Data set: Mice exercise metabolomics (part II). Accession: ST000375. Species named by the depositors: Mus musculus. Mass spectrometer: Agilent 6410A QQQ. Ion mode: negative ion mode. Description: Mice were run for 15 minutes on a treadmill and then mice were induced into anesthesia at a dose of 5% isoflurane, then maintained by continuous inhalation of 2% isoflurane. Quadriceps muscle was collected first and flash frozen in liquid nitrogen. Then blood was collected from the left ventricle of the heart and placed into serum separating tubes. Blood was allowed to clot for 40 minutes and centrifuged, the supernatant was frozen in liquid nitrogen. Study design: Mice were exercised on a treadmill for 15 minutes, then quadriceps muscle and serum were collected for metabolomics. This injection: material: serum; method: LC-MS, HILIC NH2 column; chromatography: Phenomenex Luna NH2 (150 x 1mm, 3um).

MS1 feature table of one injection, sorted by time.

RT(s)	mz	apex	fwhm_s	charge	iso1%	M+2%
1921	233.003	1.0e3	10	-	-	-
1923	325.023	2.3e3	78	-	-	-
1923	274.055	1.8e3	117	-	-	-
1923	250.986	9.3e2	20	-	-	-
1924	275.110	1.1e3	54	-	-	-
1925	332.920	1.0e3	46	-	-	-
1925	253.021	9.9e2	5	-	-	-
1925	285.049	9.5e2	6	-	-	-
1925	276.051	9.1e2	6	-	-	-
1926	330.086	1.0e3	63	-	-	-
1928	211.933	7.7e2	27	-	-	-
1929	171.141	2.0e3	27	-	-	-
1930	195.814	1.4e3	5	-	-	-
1930	195.039	1.1e3	12	-	-	-
1930	173.961	1.0e3	87	-	-	-
1930	262.068	8.3e2	26	-	-	-
1931	208.076	2.5e3	13	-	-	-
1931	227.204	1.5e3	19	-	-	-
1932	345.093	1.5e3	51	-	-	-
1932	141.019	9.1e2	25	-	-	-
1932	331.107	8.6e2	6	-	-	-
1935	196.908	8.5e2	33	-	-	-
1935	288.072	8.5e2	9	-	-	-
1936	345.090	1.6e3	19	-	-	-
1936	272.886	1.4e3	68	-	-	-
1936	250.982	1.1e3	13	-	-	-
1936	286.107	8.9e2	26	-	-	-
1937	276.058	8.5e2	7	-	-	-
1937	234.005	8.2e2	28	-	-	-
1938	248.047	2.2e3	43	-	-	-
1938	199.809	1.2e3	89	-	-	-
1940	287.915	1.2e3	14	-	-	-
1940	174.061	7.8e2	27	-	-	-
1942	134.895	1.8e3	19	-	-	-
1942	274.052	1.5e3	10	1	30	-
1942	136.937	1.3e3	22	-	-	-
1942	265.151	1.0e3	32	-	-	-
1943	417.076	2.5e3	142	1	30	-
1944	195.812	1.7e3	9	-	-	-
1944	329.094	1.1e3	9	-	-	-
1944	341.037	9.5e2	22	-	-	-
1944	331.103	8.6e2	14	-	-	-
1946	214.919	8.5e2	45	-	-	-
1946	366.891	8.1e2	26	-	-	-
1947	143.109	2.3e3	13	-	-	-
1947	230.988	1.1e3	27	-	-	-
1947	292.893	8.7e2	22	-	-	-
1948	209.073	1.5e3	10	-	-	-
1948	388.137	8.5e2	25	-	-	-
1950	193.055	2.4e3	12	-	-	-
1950	197.809	1.8e3	10	-	-	-
1950	174.958	1.1e3	32	-	-	-
1950	287.912	1.1e3	6	-	-	-
1950	130.993	1.0e3	13	-	-	-
1950	241.218	8.5e2	25	-	-	-
1952	136.941	1.1e3	17	-	-	-
1952	174.961	1.1e3	15	-	-	-
1953	235.185	1.1e3	23	-	-	-
1954	330.084	9.6e2	21	-	-	-
1954	257.928	9.4e2	38	-	-	-
1954	316.064	8.7e2	19	-	-	-
1955	339.038	1.8e3	82	-	-	-
1955	180.995	1.0e3	29	-	-	-
1955	211.068	9.9e2	34	-	-	-
1955	135.975	9.6e2	13	-	-	-
1956	280.990	7.9e2	15	-	-	-
1958	312.911	1.9e3	55	-	-	-
1958	272.889	1.1e3	18	-	-	-
1958	250.985	9.3e2	17	-	-	-
1958	130.997	9.3e2	13	-	-	-
1958	364.896	7.8e2	12	-	-	-
1959	327.021	1.2e3	44	-	-	-
1959	225.083	1.0e3	47	-	-	-
1960	194.909	2.3e3	54	-	-	-
1960	195.814	1.7e3	72	-	-	-
1960	310.907	8.0e2	40	-	-	-
1960	365.032	7.8e2	66	-	-	-
1961	234.007	1.1e3	27	-	-	-
1961	341.034	8.7e2	23	-	-	-
1962	115.080	2.5e3	241	-	-	-
1962	209.070	1.6e3	46	-	-	-
1962	271.090	1.2e3	31	-	-	-
1962	265.148	8.3e2	9	-	-	-
1962	234.003	8.0e2	7	-	-	-
1963	330.925	1.7e3	21	-	-	-
1963	1033.988	1.6e3	195	-	-	-
1964	199.173	1.3e3	36	-	-	-
1964	195.036	1.0e3	29	-	-	-
1965	256.239	2.0e3	87	-	-	-
1966	286.107	7.7e2	38	-	-	-
1968	174.958	1.0e3	38	-	-	-
1968	330.980	7.7e2	15	-	-	-
1969	287.915	1.2e3	51	-	-	-
1970	209.938	1.6e3	53	-	-	-
1970	233.047	8.0e2	6	-	-	-
1971	364.893	1.2e3	62	-	-	-
1972	253.021	1.0e3	13	-	-	-
1973	233.000	1.1e3	6	-	-	-
1973	230.989	1.0e3	44	-	-	-
1973	332.917	9.3e2	30	-	-	-
1973	250.983	8.7e2	12	-	-	-
1973	196.906	8.3e2	44	-	-	-
1973	251.039	7.7e2	22	-	-	-
1974	345.092	1.6e3	44	-	-	-
1974	356.996	9.1e2	36	-	-	-
1974	330.087	9.0e2	13	-	-	-
1974	195.039	8.4e2	16	-	-	-
1974	262.065	7.7e2	24	-	-	-
1975	136.939	1.4e3	42	-	-	-
1975	280.987	8.8e2	37	-	-	-
1975	262.070	8.2e2	24	-	-	-
1976	177.045	1.5e3	72	-	-	-
1976	292.893	9.1e2	40	-	-	-
1977	227.204	1.6e3	62	-	-	-
1977	329.097	1.1e3	35	-	-	-
1977	388.133	9.3e2	39	-	-	-
1977	418.079	7.7e2	44	-	-	-
1979	180.993	9.7e2	23	-	-	-
1980	316.066	1.0e3	40	-	-	-
1980	211.066	9.6e2	37	-	-	-
1980	250.043	9.5e2	26	-	-	-
1981	330.921	1.6e3	31	-	-	-
1981	272.885	1.1e3	22	-	-	-
1981	364.889	1.0e3	19	-	-	-
1982	234.925	1.5e3	46	-	-	-
1982	331.104	7.7e2	30	-	-	-
1983	314.907	8.6e2	19	-	-	-
1983	214.914	8.0e2	8	-	-	-
1983	211.937	7.8e2	19	-	-	-
1984	241.220	8.4e2	46	-	-	-
1984	214.919	8.2e2	8	-	-	-
1984	330.982	8.1e2	13	-	-	-
1984	347.095	7.8e2	18	-	-	-
1985	263.060	1.6e3	17	-	-	-
1986	958.973	2.0e3	224	-	-	-
1986	129.095	1.4e3	92	-	-	-
1986	487.292	8.3e2	22	-	-	-
1987	330.083	1.1e3	23	-	-	-
1987	275.110	8.8e2	16	-	-	-
1987	292.897	8.5e2	12	-	-	-
1988	235.184	1.2e3	28	-	-	-
1988	233.000	1.1e3	6	-	-	-
1989	190.017	8.7e2	25	-	-	-
1989	250.984	8.6e2	18	-	-	-
1989	162.842	8.5e2	25	-	-	-
1989	253.016	8.0e2	18	-	-	-
1990	326.034	1.2e3	19	-	-	-
1991	134.898	2.5e3	90	-	-	-
1991	177.045	1.5e3	19	-	-	-
1991	327.021	8.6e2	11	-	-	-
1991	234.005	8.5e2	21	-	-	-
1992	160.844	8.5e2	76	-	-	-
1992	195.037	8.4e2	15	-	-	-
1993	311.911	9.7e2	13	-	-	-
1993	314.911	9.0e2	16	-	-	-
1993	356.999	8.0e2	16	-	-	-
1994	329.095	1.2e3	16	-	-	-
1994	327.024	1.2e3	39	-	-	-
1994	380.974	8.6e2	10	-	-	-
1995	364.892	9.2e2	18	-	-	-
1996	141.020	9.9e2	32	-	-	-
1997	997.014	2.1e3	265	1	25	-
1997	177.042	1.3e3	18	-	-	-
1997	130.995	1.1e3	35	-	-	-
1997	199.810	9.0e2	9	-	-	-
1997	418.075	7.9e2	7	-	-	-
1998	235.182	1.0e3	7	-	-	-
1998	332.919	8.5e2	11	-	-	-
1999	263.058	1.9e3	129	-	-	-
1999	199.807	1.1e3	51	-	-	-
1999	326.029	1.1e3	15	-	-	-
1999	272.887	9.8e2	19	-	-	-
1999	284.270	8.8e2	24	-	-	-
1999	265.151	7.6e2	7	-	-	-
2000	982.996	2.2e3	105	-	-	-
2000	356.995	8.2e2	9	-	-	-
2001	339.037	1.7e3	28	-	-	-
2002	197.811	2.6e3	50	-	-	-
2002	705.994	8.5e2	72	-	-	-
2004	794.953	8.1e2	47	-	-	-
2005	274.064	1.9e3	5	-	-	-
2005	227.213	1.7e3	5	-	-	-
2005	209.946	1.4e3	5	-	-	-
2005	331.110	9.2e2	16	-	-	-
2006	248.054	1.9e3	5	-	-	-
2006	330.931	1.5e3	5	-	-	-
2006	173.968	9.6e2	4	-	-	-
2006	181.002	8.2e2	5	-	-	-
2007	312.917	2.0e3	4	-	-	-
2007	115.086	1.8e3	5	-	-	-
2007	209.080	1.3e3	4	-	-	-
2007	234.934	1.3e3	5	-	-	-
2007	235.191	1.1e3	5	-	-	-
2007	136.902	1.1e3	5	-	-	-
2007	250.051	9.7e2	8	-	-	-
2008	417.082	2.0e3	5	1	33	-
2008	325.031	1.9e3	5	-	-	-
2008	119.030	1.8e3	5	-	-	-
2008	341.042	8.8e2	9	-	-	-
2011	284.270	8.7e2	14	-	-	-
